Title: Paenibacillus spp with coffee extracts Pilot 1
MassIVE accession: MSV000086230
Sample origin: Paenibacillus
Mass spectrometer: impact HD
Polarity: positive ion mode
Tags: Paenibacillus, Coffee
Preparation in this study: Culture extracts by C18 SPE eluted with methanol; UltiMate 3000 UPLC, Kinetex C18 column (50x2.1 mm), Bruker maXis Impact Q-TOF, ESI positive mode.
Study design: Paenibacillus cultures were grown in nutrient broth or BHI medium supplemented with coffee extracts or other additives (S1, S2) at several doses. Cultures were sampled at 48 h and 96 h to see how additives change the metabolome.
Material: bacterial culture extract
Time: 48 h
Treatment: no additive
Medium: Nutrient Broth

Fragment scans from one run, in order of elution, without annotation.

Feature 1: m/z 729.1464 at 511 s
685.436 (100)
686.440 (53)
686.799 (5)
687.135 (5)
687.445 (12)
705.811 (5)
706.149 (20)
706.483 (22)
706.818 (14)
707.152 (6)
725.495 (5)
725.830 (10)
726.165 (8)

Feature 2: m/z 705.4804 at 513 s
467.303 (4)
607.392 (4)
663.454 (4)
686.801 (80)
687.136 (93)
687.470 (50)
687.804 (17)
688.134 (7)
701.814 (7)
702.143 (9)
703.714 (4)
705.477 (100)

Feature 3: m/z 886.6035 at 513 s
226.934 (2)
686.799 (3)
687.129 (4)
706.144 (3)
706.477 (4)
706.820 (3)
707.144 (2)
769.515 (2)
803.879 (3)
805.537 (2)
828.225 (3)
828.550 (2)
828.890 (4)
837.570 (5)
837.907 (9)
838.233 (6)
838.579 (3)
840.082 (5)
840.328 (10)
840.580 (9)
840.832 (5)
841.082 (4)
842.062 (3)
842.905 (2)
854.836 (3)
855.092 (2)
862.248 (3)
862.573 (3)
866.101 (3)
866.585 (2)
866.925 (3)
867.247 (4)
867.587 (3)
869.604 (3)
883.582 (4)
886.603 (100)

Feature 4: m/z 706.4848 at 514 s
117.066 (1)
157.081 (1)
186.104 (1)
389.243 (1)
409.263 (1)
438.280 (1)
447.287 (1)
467.304 (1)
663.454 (1)
686.802 (12)
687.137 (11)
687.471 (6)
687.804 (3)
688.140 (1)
706.484 (100)

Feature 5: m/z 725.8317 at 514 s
685.438 (100)
686.441 (45)
687.442 (12)
705.478 (7)
705.810 (7)
706.150 (42)
706.484 (40)
706.819 (22)
707.154 (10)
707.482 (7)
725.831 (39)

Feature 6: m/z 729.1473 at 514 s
685.437 (100)
686.440 (54)
686.799 (5)
687.136 (4)
687.447 (13)
705.476 (7)
705.813 (6)
706.150 (52)
706.485 (55)
706.819 (33)
707.154 (15)
707.486 (7)
725.497 (23)
725.831 (44)
726.167 (34)
726.501 (16)
726.835 (6)

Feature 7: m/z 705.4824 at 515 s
117.066 (3)
175.113 (5)
186.104 (3)
380.241 (3)
389.246 (7)
409.260 (4)
438.282 (4)
447.287 (7)
467.305 (3)
505.329 (4)
525.347 (6)
554.369 (4)
563.371 (4)
607.396 (5)
612.416 (4)
621.419 (3)
663.450 (5)
679.458 (4)
681.459 (4)
686.802 (63)
687.137 (70)
687.472 (37)
687.802 (13)
688.143 (3)
701.809 (6)
702.150 (5)
702.475 (4)
703.439 (4)
705.478 (100)

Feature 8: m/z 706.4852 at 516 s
117.064 (1)
186.104 (1)
380.238 (1)
389.243 (1)
409.261 (1)
438.284 (1)
447.290 (1)
505.331 (1)
686.802 (7)
687.136 (6)
687.471 (4)
687.807 (2)
706.485 (100)

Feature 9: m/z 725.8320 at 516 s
685.438 (100)
686.441 (49)
687.444 (12)
705.477 (5)
705.812 (8)
706.150 (59)
706.484 (54)
706.819 (33)
707.152 (15)
707.480 (8)
725.832 (72)

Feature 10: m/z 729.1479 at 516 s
685.438 (100)
686.442 (51)
687.137 (4)
687.450 (12)
705.480 (7)
705.817 (6)
706.150 (67)
706.486 (67)
706.820 (44)
707.154 (22)
707.489 (8)
725.497 (38)
725.832 (75)
726.166 (58)
726.502 (28)
726.836 (11)

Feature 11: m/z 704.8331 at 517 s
117.064 (12)
175.113 (9)
186.103 (11)
233.158 (9)
313.190 (13)
351.218 (9)
380.238 (15)
389.245 (15)
409.262 (15)
409.757 (9)
438.283 (19)
447.289 (17)
467.305 (12)
496.331 (11)
505.332 (11)
525.349 (12)
554.370 (9)
621.419 (10)
663.455 (12)
679.462 (15)
685.453 (9)
686.802 (100)
687.135 (80)
687.474 (42)
687.805 (20)
701.476 (21)
701.814 (21)
702.149 (17)

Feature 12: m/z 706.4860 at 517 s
175.112 (1)
186.104 (1)
380.239 (1)
389.245 (1)
409.259 (1)
438.284 (1)
447.289 (1)
467.305 (1)
496.324 (1)
686.802 (4)
687.138 (4)
687.473 (2)
687.808 (1)
706.485 (100)

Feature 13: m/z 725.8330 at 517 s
685.439 (98)
686.442 (49)
687.446 (11)
705.481 (4)
705.810 (6)
706.151 (66)
706.485 (61)
706.820 (36)
707.154 (15)
707.483 (7)
725.833 (100)

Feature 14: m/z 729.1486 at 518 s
685.438 (97)
686.441 (50)
687.445 (12)
705.478 (5)
705.815 (5)
706.150 (77)
706.485 (82)
706.820 (55)
707.154 (28)
707.489 (11)
725.498 (55)
725.833 (100)
726.167 (78)
726.500 (39)
726.839 (13)
727.170 (5)

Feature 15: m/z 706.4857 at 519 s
117.065 (1)
175.113 (1)
389.244 (1)
409.263 (1)
438.283 (1)
447.288 (1)
467.305 (1)
496.328 (1)
505.331 (1)
686.802 (2)
687.136 (2)
687.470 (1)
687.805 (1)
706.485 (100)

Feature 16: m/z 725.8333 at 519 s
685.438 (66)
686.442 (34)
687.447 (8)
705.813 (3)
706.151 (61)
706.485 (56)
706.819 (34)
707.155 (17)
707.487 (7)
722.231 (3)
725.832 (100)

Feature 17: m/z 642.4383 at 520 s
104.965 (1)
157.102 (1)
158.101 (1)
172.960 (1)
176.042 (1)
176.991 (1)
177.101 (2)
240.949 (1)
371.227 (1)
429.279 (1)
487.315 (1)
559.519 (6)
560.519 (2)
577.479 (7)
578.479 (2)
622.752 (1)
623.423 (2)
639.444 (1)
640.428 (1)
642.439 (100)

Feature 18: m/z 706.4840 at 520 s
117.063 (1)
389.244 (1)
438.282 (1)
447.289 (1)
467.304 (1)
496.327 (1)
686.800 (1)
687.136 (1)
687.470 (1)
703.428 (1)
706.483 (100)

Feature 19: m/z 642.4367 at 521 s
90.947 (1)
99.053 (1)
104.963 (1)
157.100 (2)
240.955 (1)
254.969 (2)
354.227 (1)
488.323 (1)
559.517 (5)
560.520 (1)
577.477 (6)
578.488 (1)
622.751 (1)
628.094 (1)
628.938 (1)
639.101 (1)
639.415 (1)
640.420 (1)
642.435 (100)

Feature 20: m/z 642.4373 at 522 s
104.964 (1)
157.099 (2)
158.943 (1)
159.115 (1)
172.958 (1)
176.046 (1)
186.974 (1)
206.123 (1)
254.966 (2)
429.276 (1)
559.516 (3)
560.522 (1)
561.528 (1)
577.473 (6)
578.481 (3)
628.080 (2)
639.106 (2)
640.410 (1)
642.436 (100)

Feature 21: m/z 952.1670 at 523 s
157.098 (3)
706.151 (2)
706.481 (3)
707.151 (1)
725.831 (1)
840.328 (1)
871.595 (2)
871.927 (3)
872.257 (2)
872.596 (2)
891.269 (4)
891.613 (2)
891.929 (1)
892.269 (1)
899.625 (2)
899.954 (3)
900.286 (2)
905.614 (2)
905.954 (3)
906.287 (3)
906.613 (1)
920.625 (3)
920.964 (3)
921.298 (2)
921.625 (2)
925.634 (2)
934.968 (3)
935.300 (2)
935.628 (1)
948.994 (1)
949.658 (3)
949.976 (3)
950.321 (2)
950.396 (1)
950.648 (2)
952.166 (100)

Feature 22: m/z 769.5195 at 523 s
685.438 (25)
686.441 (13)
706.148 (48)
706.483 (59)
706.818 (32)
707.150 (17)
707.487 (5)
715.818 (5)
720.824 (7)
721.160 (8)
721.492 (5)
724.824 (10)
725.160 (10)
725.498 (28)
725.830 (35)
726.163 (23)
726.498 (13)
732.736 (10)
732.987 (8)
740.172 (7)
740.508 (7)
740.843 (5)
744.166 (13)
744.510 (13)
744.840 (14)
745.175 (11)
745.511 (6)
747.250 (5)
766.253 (10)
766.511 (5)
767.243 (5)
767.493 (6)
769.518 (100)

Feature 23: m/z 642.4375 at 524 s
90.948 (1)
104.965 (1)
157.100 (3)
172.958 (3)
176.046 (1)
186.976 (1)
206.121 (1)
215.146 (1)
559.512 (3)
577.479 (5)
578.481 (2)
628.427 (1)
639.105 (1)
639.408 (1)
639.542 (1)
639.910 (1)
640.395 (1)
640.934 (1)
642.437 (100)

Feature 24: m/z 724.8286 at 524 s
685.437 (93)
686.440 (38)
687.444 (7)
706.149 (75)
706.484 (100)
706.818 (50)
707.153 (19)
707.482 (7)
721.158 (13)
721.489 (24)
721.730 (14)
721.829 (9)
721.984 (12)
722.232 (10)
722.483 (6)
724.824 (51)

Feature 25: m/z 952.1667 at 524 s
157.100 (3)
706.146 (1)
706.486 (5)
725.836 (2)
726.171 (1)
871.593 (2)
871.927 (2)
872.265 (2)
872.596 (2)
886.605 (2)
890.937 (3)
891.273 (3)
891.608 (4)
891.935 (4)
892.275 (1)
899.619 (1)
899.959 (3)
900.287 (2)
905.620 (4)
905.952 (4)
906.282 (3)
906.617 (1)
906.952 (1)
920.295 (1)
920.629 (1)
920.967 (4)
921.308 (1)
925.628 (2)
935.301 (2)
935.646 (2)
948.998 (2)
949.654 (2)
949.978 (2)
950.329 (1)
950.650 (2)
952.166 (100)

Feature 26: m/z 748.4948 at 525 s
685.437 (9)
706.149 (42)
706.484 (36)
706.818 (23)
707.154 (11)
707.491 (5)
724.826 (24)
725.159 (24)
725.498 (100)
725.831 (96)
726.166 (66)
726.500 (34)
726.836 (13)
732.490 (5)
732.740 (7)
732.992 (8)
733.240 (5)
744.846 (26)
745.179 (38)
745.511 (29)
745.847 (8)
746.177 (4)

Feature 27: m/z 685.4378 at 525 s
642.104 (1)
661.451 (1)
661.781 (2)
662.119 (1)
685.438 (100)

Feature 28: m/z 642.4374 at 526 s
90.947 (1)
99.052 (1)
157.100 (3)
172.959 (1)
215.147 (1)
240.952 (1)
429.280 (1)
559.516 (4)
577.480 (5)
578.481 (1)
623.421 (1)
628.081 (1)
628.420 (1)
638.787 (1)
639.441 (1)
642.438 (100)

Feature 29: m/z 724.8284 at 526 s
685.438 (100)
686.441 (47)
687.443 (7)
706.149 (75)
706.485 (86)
706.819 (50)
707.153 (20)
707.485 (5)
721.162 (9)
721.489 (19)
721.733 (19)
721.827 (7)
721.986 (18)
722.234 (12)
722.483 (9)
724.826 (56)

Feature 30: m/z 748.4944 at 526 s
685.437 (9)
706.151 (29)
706.483 (29)
706.819 (17)
707.152 (8)
724.827 (17)
725.160 (22)
725.498 (100)
725.832 (98)
726.166 (64)
726.501 (30)
726.835 (12)
732.490 (6)
732.737 (7)
732.990 (6)
733.240 (4)
744.844 (33)
745.179 (45)
745.512 (33)
745.847 (18)
746.180 (6)
